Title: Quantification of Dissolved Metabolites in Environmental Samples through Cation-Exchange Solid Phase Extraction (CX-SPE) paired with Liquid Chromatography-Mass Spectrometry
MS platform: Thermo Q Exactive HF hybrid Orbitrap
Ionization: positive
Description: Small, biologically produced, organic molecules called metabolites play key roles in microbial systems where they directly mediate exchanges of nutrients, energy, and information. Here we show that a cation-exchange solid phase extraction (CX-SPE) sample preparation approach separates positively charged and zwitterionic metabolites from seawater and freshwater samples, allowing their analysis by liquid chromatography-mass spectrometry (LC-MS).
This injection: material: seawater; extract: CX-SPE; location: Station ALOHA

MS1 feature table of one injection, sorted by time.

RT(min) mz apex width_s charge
4.86 484.178 6.5e4 23 -
4.86 108.081 2.4e4 80 -
4.86 294.134 1.9e4 8 -
4.86 135.067 1.8e4 11 -
4.88 105.045 1.1e5 10 -
4.88 157.170 4.2e4 90 -
4.88 93.035 3.0e4 157 -
4.88 131.163 2.4e4 119 -
4.88 261.160 2.2e4 12 -
4.88 91.042 1.9e4 20 -
4.88 224.128 1.8e4 17 -
4.89 134.118 3.0e4 29 -
4.89 315.218 2.5e4 27 -
4.89 163.087 2.2e4 36 -
4.89 162.066 2.0e4 18 -
4.91 281.150 2.6e4 72 -
4.91 485.064 2.0e4 20 -
4.91 224.100 1.9e4 8 -
4.91 164.118 1.7e4 6 -
4.92 179.118 2.5e4 86 -
4.92 289.249 2.3e4 14 -
4.92 101.108 2.0e4 18 -
4.94 89.072 8.3e4 25 -
4.94 134.071 2.4e4 19 -
4.94 222.113 2.0e4 6 -
4.94 67.030 2.0e4 6 -
4.94 251.055 1.9e4 5 -
4.94 134.056 1.7e4 9 -
4.96 272.092 2.1e4 14 -
4.97 167.118 2.2e4 10 -
4.97 132.056 1.8e4 22 -
4.99 141.047 5.5e4 30 -
4.99 100.087 2.3e4 43 -
4.99 207.124 2.3e4 20 -
4.99 164.107 2.3e4 27 -
4.99 240.123 2.1e4 6 -
5.00 105.045 1.1e5 5 -
5.00 246.134 3.2e4 67 -
5.00 173.092 2.2e4 70 -
5.00 286.202 2.1e4 14 -
5.00 461.273 1.8e4 10 -
5.00 209.129 1.7e4 10 -
5.02 245.026 2.2e4 9 -
5.02 88.051 2.2e4 40 -
5.02 385.197 2.0e4 13 -
5.02 89.060 1.9e4 12 -
5.02 216.124 1.8e4 11 -
5.02 466.991 1.8e4 11 -
5.03 184.170 2.4e4 43 -
5.03 280.170 2.3e4 47 -
5.05 132.041 2.7e4 14 -
5.05 540.535 2.1e4 13 -
5.05 337.185 1.9e4 12 -
5.05 236.129 1.9e4 25 -
5.06 105.045 1.0e5 4 -
5.08 227.277 2.3e4 15 -
5.08 225.123 2.2e4 18 -
5.08 120.056 2.0e4 5 -
5.10 533.351 2.0e4 10 -
5.11 320.059 3.0e4 19 -
5.11 235.108 2.1e4 13 -
5.13 211.295 2.7e4 51 -
5.13 212.901 2.6e4 22 -
5.13 371.327 2.2e4 31 -
5.13 105.034 1.9e4 12 -
5.14 244.064 6.7e4 18 -
5.14 244.118 2.8e4 25 -
5.14 335.029 2.8e4 18 -
5.14 297.192 2.5e4 23 -
5.14 294.134 2.5e4 18 -
5.14 420.006 2.3e4 16 -
5.14 591.403 2.2e4 6 -
5.14 67.030 2.1e4 6 -
5.14 245.150 2.1e4 18 -
5.14 258.243 1.7e4 24 -
5.16 268.015 1.2e5 300 -
5.16 404.033 1.1e5 19 -
5.16 146.081 4.7e4 33 -
5.16 148.994 3.3e4 19 -
5.16 277.922 2.5e4 11 -
5.16 400.992 1.9e4 9 -
5.17 615.121 5.8e4 17 -
5.17 680.995 3.9e4 31 -
5.17 487.654 3.3e4 24 -
5.17 358.234 3.2e4 40 -
5.17 126.086 2.9e4 182 -
5.17 520.356 2.6e4 10 -
5.17 202.108 2.6e4 11 -
5.17 398.265 2.4e4 60 -
5.17 314.180 2.3e4 20 -
5.17 150.113 2.1e4 16 -
5.17 283.165 2.0e4 12 -
5.17 352.321 1.9e4 12 -
5.19 105.045 1.2e5 7 -
5.19 127.073 1.0e5 239 -
5.19 292.015 4.9e4 193 -
5.19 345.181 3.1e4 216 -
5.19 227.184 2.6e4 10 -
5.19 620.944 2.4e4 18 -
5.19 167.045 2.3e4 6 -
